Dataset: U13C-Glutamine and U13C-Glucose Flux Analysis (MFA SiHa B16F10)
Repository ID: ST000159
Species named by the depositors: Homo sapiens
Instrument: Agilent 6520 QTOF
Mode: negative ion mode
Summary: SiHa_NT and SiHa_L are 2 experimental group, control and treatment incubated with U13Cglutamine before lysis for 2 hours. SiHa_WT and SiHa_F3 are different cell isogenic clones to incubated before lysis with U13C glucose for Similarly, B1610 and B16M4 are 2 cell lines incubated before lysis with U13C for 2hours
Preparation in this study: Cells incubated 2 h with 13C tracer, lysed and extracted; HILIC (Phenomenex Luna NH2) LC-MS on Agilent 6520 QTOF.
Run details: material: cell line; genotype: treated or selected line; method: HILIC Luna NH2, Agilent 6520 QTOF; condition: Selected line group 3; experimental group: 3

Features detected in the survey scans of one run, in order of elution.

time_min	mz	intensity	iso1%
1.57	465.166	1.9e3	-
1.60	332.269	1.3e3	-
1.62	192.903	1.2e3	-
1.64	270.879	1.4e3	-
1.64	338.897	1.1e3	-
1.67	409.244	1.1e3	-
1.67	635.208	1.1e3	-
1.69	261.056	1.3e3	-
1.70	120.038	1.3e3	-
1.72	284.267	1.1e3	-
1.74	465.159	2.0e3	-
1.74	209.068	1.1e3	-
1.75	354.853	1.0e3	-
1.75	286.101	1.0e3	-
1.77	270.884	1.3e3	-
1.84	249.031	2.5e3	-
1.90	248.049	1.2e3	-
1.92	291.102	1.6e3	-
1.94	334.142	1.6e3	-
1.94	447.264	1.2e3	-
1.95	253.022	2.6e3	27
1.95	274.053	2.4e3	-
1.95	233.924	1.8e3	-
1.95	234.922	1.7e3	-
1.95	327.023	1.6e3	-
1.95	389.126	1.6e3	-
1.95	318.148	1.3e3	-
1.97	345.091	2.9e3	-
1.97	275.106	2.7e3	-
1.97	285.046	2.1e3	-
1.97	326.031	1.8e3	-
1.97	304.062	1.7e3	-
1.97	347.093	1.6e3	-
1.97	416.267	1.4e3	-
1.97	361.188	1.4e3	-
1.97	250.072	1.1e3	-
1.99	325.022	3.3e3	-
1.99	388.131	1.6e3	-
1.99	312.987	1.2e3	-
2.00	194.938	3.3e3	-
2.00	176.983	2.6e3	-
2.00	310.901	1.7e3	-
2.00	288.909	1.6e3	-
2.02	177.039	2.5e3	-
2.02	174.059	2.1e3	-
2.02	336.900	1.8e3	-
2.02	331.105	1.7e3	-
2.02	288.068	1.6e3	-
2.02	432.261	1.5e3	-
2.02	306.072	1.4e3	-
2.02	448.262	1.3e3	-
2.02	339.037	1.3e3	-
2.02	138.939	1.3e3	-
2.04	214.915	1.3e3	-
2.04	330.086	1.0e3	-
2.05	249.035	2.8e3	-
2.05	285.050	1.7e3	-
2.05	289.066	1.6e3	-
2.05	202.053	1.5e3	-
2.05	329.095	1.1e3	-
2.07	176.931	1.5e3	-
2.07	461.279	1.3e3	-
2.09	274.052	2.0e3	-
2.09	263.100	1.6e3	-
2.09	695.316	1.5e3	-
2.10	141.017	3.5e3	-
2.10	254.958	1.7e3	-
2.10	607.380	1.1e3	-
2.12	433.287	1.7e3	-
2.12	388.139	1.2e3	-
2.12	150.939	1.1e3	-
2.12	246.941	1.0e3	-
2.14	668.306	1.1e3	-
2.15	590.318	1.4e3	-
2.15	489.285	1.2e3	-
2.15	494.308	1.1e3	-
2.17	449.173	1.4e3	-
2.17	983.006	1.3e3	-
2.17	628.348	1.1e3	-
2.19	413.197	1.3e3	-
2.19	489.297	1.0e3	-
2.20	447.193	2.1e3	-
2.20	447.274	1.9e3	-
2.20	416.301	1.6e3	-
2.20	880.021	1.3e3	-
2.22	461.286	1.4e3	-
2.24	463.363	2.1e3	-
2.25	193.064	2.5e3	-
2.25	476.351	1.5e3	-
2.25	453.339	1.4e3	-
2.25	553.327	1.2e3	-
2.25	568.353	1.1e3	-
2.27	425.302	2.5e3	-
2.27	428.325	1.1e3	-
2.27	530.303	1.1e3	-
2.29	584.358	3.6e3	39
2.29	421.145	2.3e3	-
2.29	168.963	2.0e3	-
2.29	416.312	2.0e3	-
2.29	210.916	1.1e3	-
2.29	459.293	1.0e3	-
2.30	452.355	2.8e3	-
2.30	199.094	2.0e3	-
2.30	242.176	1.4e3	-
2.30	435.332	1.2e3	-
2.32	418.323	3.8e3	-
2.32	451.334	1.7e3	-
2.32	475.229	1.5e3	-
2.32	279.126	1.5e3	-
2.32	350.304	1.1e3	-
2.32	604.344	1.1e3	-
2.34	413.196	1.8e3	-
2.34	375.305	1.2e3	-
2.35	392.309	3.5e3	-
2.35	390.321	3.4e3	-
2.35	206.162	2.1e3	-
2.35	177.043	1.3e3	-
2.35	479.370	1.3e3	-
2.35	332.269	1.1e3	-
2.35	208.939	1.0e3	-
2.37	219.174	3.3e3	22
2.37	199.091	1.9e3	-
2.37	289.062	1.8e3	-
2.37	420.335	1.2e3	-
2.39	315.290	3.1e3	27
2.39	341.305	2.6e3	34
2.39	343.171	2.5e3	-
2.39	167.065	2.1e3	-
2.39	480.310	2.1e3	-
2.39	461.349	2.1e3	45
2.39	253.032	1.3e3	-
2.39	635.210	1.3e3	-
2.40	356.100	2.0e3	-
2.40	419.331	1.1e3	-
2.42	402.328	1.4e3	-
2.42	437.268	1.4e3	-
2.42	152.931	1.4e3	-
2.42	445.355	1.4e3	-
2.42	143.107	1.3e3	-
2.44	193.067	3.1e3	-
2.44	793.312	1.9e3	60
2.44	259.111	1.7e3	-
2.44	406.308	1.1e3	-
2.45	682.587	1.3e3	57
2.47	282.251	1.2e3	-
2.47	404.336	1.1e3	-
2.49	343.320	3.4e3	34
2.49	405.302	2.8e3	-
2.49	178.086	2.8e3	-
2.49	253.217	2.3e3	-
2.49	150.934	2.0e3	-
2.49	329.288	1.9e3	-
2.49	123.011	1.8e3	-
2.49	473.373	1.5e3	-
2.49	793.307	1.3e3	-
2.49	192.069	1.2e3	-
2.49	686.601	1.0e3	-
2.50	401.326	3.2e3	-
2.50	628.514	1.8e3	56
2.52	403.336	2.5e3	-
2.52	345.283	1.7e3	-
2.52	625.501	1.4e3	60
2.54	677.548	2.7e3	53
2.54	253.090	2.5e3	-
2.54	617.482	2.1e3	60
2.54	120.040	1.7e3	-
2.54	533.384	1.6e3	-
2.54	473.380	1.6e3	-
2.54	352.855	1.2e3	-
2.54	354.853	1.1e3	-
2.55	240.059	3.3e3	-
2.55	701.589	3.2e3	59
2.55	224.028	2.6e3	-
2.55	479.176	1.9e3	46
2.55	241.059	1.9e3	-
2.55	225.026	1.7e3	-
2.55	715.595	1.4e3	65
2.55	156.945	1.2e3	-
2.55	171.138	1.2e3	-
2.57	149.009	3.2e3	-
2.57	359.118	2.4e3	38
2.57	272.102	1.9e3	-
2.57	393.295	1.4e3	-
2.57	388.814	1.3e3	-
2.57	442.130	1.2e3	-
2.59	233.152	3.6e3	26
2.59	392.294	2.9e3	-
2.59	212.079	2.2e3	-
2.59	91.023	1.8e3	-
2.59	684.599	1.5e3	-
2.59	345.115	1.3e3	-
2.59	466.170	1.3e3	-
2.59	407.224	1.2e3	-
2.59	612.358	1.1e3	-
2.59	436.253	1.1e3	-
2.60	386.819	1.2e3	-
2.62	121.042	1.4e3	-
2.62	236.178	1.2e3	-
2.64	530.302	3.5e3	-
2.64	528.300	1.7e3	41
